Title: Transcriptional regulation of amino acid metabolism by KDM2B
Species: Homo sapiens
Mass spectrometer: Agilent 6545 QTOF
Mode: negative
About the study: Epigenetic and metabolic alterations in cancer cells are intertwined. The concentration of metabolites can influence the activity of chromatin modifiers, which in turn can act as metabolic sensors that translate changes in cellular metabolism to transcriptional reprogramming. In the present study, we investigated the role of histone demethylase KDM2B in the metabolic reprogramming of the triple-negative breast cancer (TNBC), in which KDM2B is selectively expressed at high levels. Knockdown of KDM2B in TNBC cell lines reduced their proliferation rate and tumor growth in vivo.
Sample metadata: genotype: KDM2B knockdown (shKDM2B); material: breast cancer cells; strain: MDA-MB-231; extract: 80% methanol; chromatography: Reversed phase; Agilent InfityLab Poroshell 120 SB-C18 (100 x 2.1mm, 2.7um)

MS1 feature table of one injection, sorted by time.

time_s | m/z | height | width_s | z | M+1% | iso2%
597 | 299.0162 | 5.9e4 | 226 | - | - | -
597 | 192.9282 | 1.1e5 | 57 | - | - | -
597 | 371.0592 | 9.4e4 | 48 | - | - | -
598 | 102.9553 | 1.3e5 | 4 | - | - | -
598 | 361.1504 | 5.7e4 | 5 | 1 | 19 | -
598 | 324.9928 | 5.6e4 | 47 | 1 | 12 | -
598 | 199.8042 | 5.3e4 | 45 | - | - | -
599 | 379.1428 | 4.6e4 | 4 | 1 | 26 | -
600 | 825.9201 | 1.6e5 | 4 | 2 | 93 | -
600 | 297.0362 | 4.5e4 | 45 | - | - | -
601 | 102.9474 | 1.2e5 | 6 | - | - | -
601 | 211.8734 | 4.1e4 | 36 | - | - | -
602 | 434.0833 | 5.5e4 | 6 | - | - | -
602 | 245.1392 | 4.5e4 | 4 | - | - | -
602 | 206.0164 | 4.0e4 | 14 | - | - | -
603 | 421.0372 | 3.0e5 | 5 | 1 | 22 | 10
603 | 237.0765 | 1.8e5 | 5 | - | - | -
603 | 498.9795 | 1.3e5 | 5 | 1 | 30 | 22
603 | 375.0294 | 1.0e5 | 6 | 1 | 19 | -
603 | 411.0084 | 9.4e4 | 7 | 1 | 24 | -
603 | 315.0277 | 8.0e4 | 135 | - | - | -
603 | 257.1395 | 6.6e4 | 7 | 1 | 23 | -
603 | 451.0243 | 4.9e4 | 10 | 1 | 17 | -
603 | 724.1321 | 4.1e4 | 4 | 1 | 64 | -
603 | 437.0076 | 3.7e4 | 83 | - | - | -
603 | 255.0261 | 1.7e5 | 53 | - | - | -
603 | 334.9974 | 6.8e4 | 16 | - | - | -
603 | 281.0055 | 5.0e4 | 6 | - | - | -
603 | 483.0082 | 4.5e4 | 6 | 1 | 23 | -
603 | 419.0163 | 4.0e4 | 57 | - | - | -
604 | 245.0017 | 1.3e5 | 90 | - | - | -
604 | 265.0324 | 6.3e4 | 11 | - | - | -
604 | 295.0207 | 3.7e4 | 15 | - | - | -
604 | 466.1656 | 4.3e4 | 4 | 1 | 27 | -
605 | 281.0454 | 4.7e4 | 5 | - | - | -
605 | 605.3319 | 4.1e4 | 5 | - | - | -
605 | 267.0102 | 3.8e4 | 6 | - | - | -
606 | 202.0185 | 4.4e4 | 4 | - | - | -
606 | 265.0105 | 5.2e4 | 3 | - | - | -
607 | 279.0074 | 2.0e5 | 45 | - | - | -
607 | 803.8411 | 9.0e4 | 5 | 2 | 90 | -
607 | 409.0139 | 3.5e4 | 51 | - | - | -
609 | 319.0021 | 1.3e5 | 139 | - | - | -
609 | 301.0115 | 1.0e5 | 155 | 1 | 8 | -
609 | 259.1183 | 7.2e4 | 6 | - | - | -
609 | 203.1281 | 7.1e4 | 6 | - | - | -
609 | 281.0055 | 4.8e4 | 24 | - | - | -
609 | 376.1340 | 4.6e4 | 5 | - | - | -
609 | 476.0929 | 2.1e5 | 5 | 1 | 25 | 8
609 | 508.0316 | 1.1e5 | 5 | 1 | 21 | 31
610 | 490.0876 | 2.0e5 | 4 | 1 | 22 | 40
610 | 901.4378 | 1.4e5 | 4 | 2 | 82 | -
610 | 257.0456 | 7.8e4 | 5 | - | - | -
610 | 390.2395 | 7.5e4 | 4 | 1 | 26 | -
610 | 544.0083 | 3.6e4 | 5 | - | - | -
611 | 99.0073 | 4.2e4 | 103 | - | - | -
611 | 157.0147 | 4.1e4 | 3 | - | - | -
613 | 479.1672 | 6.5e4 | 4 | 1 | 27 | -
613 | 448.1550 | 5.4e4 | 5 | 1 | 29 | -
613 | 880.4085 | 6.7e4 | 3 | 2 | 75 | -
613 | 202.0185 | 4.4e4 | 9 | - | - | -
613 | 267.0098 | 4.0e4 | 8 | - | - | -
613 | 194.0450 | 1.9e5 | 5 | - | - | -
613 | 243.1234 | 1.8e5 | 5 | 1 | 15 | -
613 | 461.1666 | 4.9e4 | 5 | 1 | 28 | -
614 | 157.0496 | 4.2e4 | 16 | - | - | -
615 | 257.1396 | 1.6e5 | 9 | - | - | -
616 | 331.0223 | 5.6e4 | 4 | - | - | -
616 | 245.1031 | 4.5e4 | 6 | - | - | -
617 | 363.0290 | 6.8e4 | 156 | 1 | 12 | -
617 | 286.9960 | 7.3e4 | 4 | - | - | -
617 | 297.0363 | 3.9e4 | 12 | - | - | -
617 | 329.0069 | 3.9e4 | 101 | - | - | -
618 | 253.0101 | 7.9e4 | 136 | - | - | -
618 | 331.0019 | 5.7e4 | 4 | - | - | -
618 | 949.4081 | 5.1e4 | 5 | 1 | 46 | 19
619 | 448.1546 | 5.9e4 | 5 | 1 | 18 | -
620 | 268.9853 | 1.0e5 | 31 | 1 | 11 | -
622 | 331.0221 | 5.8e4 | 8 | - | - | -
622 | 267.0906 | 1.4e5 | 5 | 1 | 10 | -
622 | 321.0175 | 1.1e5 | 89 | - | - | -
622 | 207.0292 | 4.4e4 | 3 | - | - | -
623 | 245.1394 | 4.2e4 | 2 | - | - | -
624 | 1172.5956 | 5.3e4 | 4 | 2 | 134 | -
624 | 182.9873 | 4.6e4 | 4 | - | - | -
624 | 405.0005 | 3.7e4 | 120 | - | - | -
625 | 221.9463 | 9.3e4 | 248 | - | - | -
625 | 229.1077 | 7.5e4 | 5 | - | - | -
625 | 452.0964 | 7.0e4 | 7 | - | - | -
625 | 409.0138 | 3.8e4 | 12 | 1 | 16 | -
625 | 157.0147 | 4.8e4 | 16 | - | - | -
626 | 297.0165 | 3.7e4 | 4 | - | - | -
627 | 281.0449 | 4.2e4 | 10 | - | - | -
628 | 245.1031 | 2.0e5 | 5 | 1 | 16 | -
628 | 170.9862 | 6.2e4 | 131 | - | - | -
628 | 331.0017 | 5.6e4 | 3 | - | - | -
628 | 311.0146 | 5.1e4 | 36 | - | - | -
629 | 769.4228 | 1.5e5 | 3 | 2 | 89 | -
629 | 201.1126 | 9.3e4 | 5 | - | - | -
629 | 1100.5266 | 5.6e4 | 3 | 2 | 98 | -
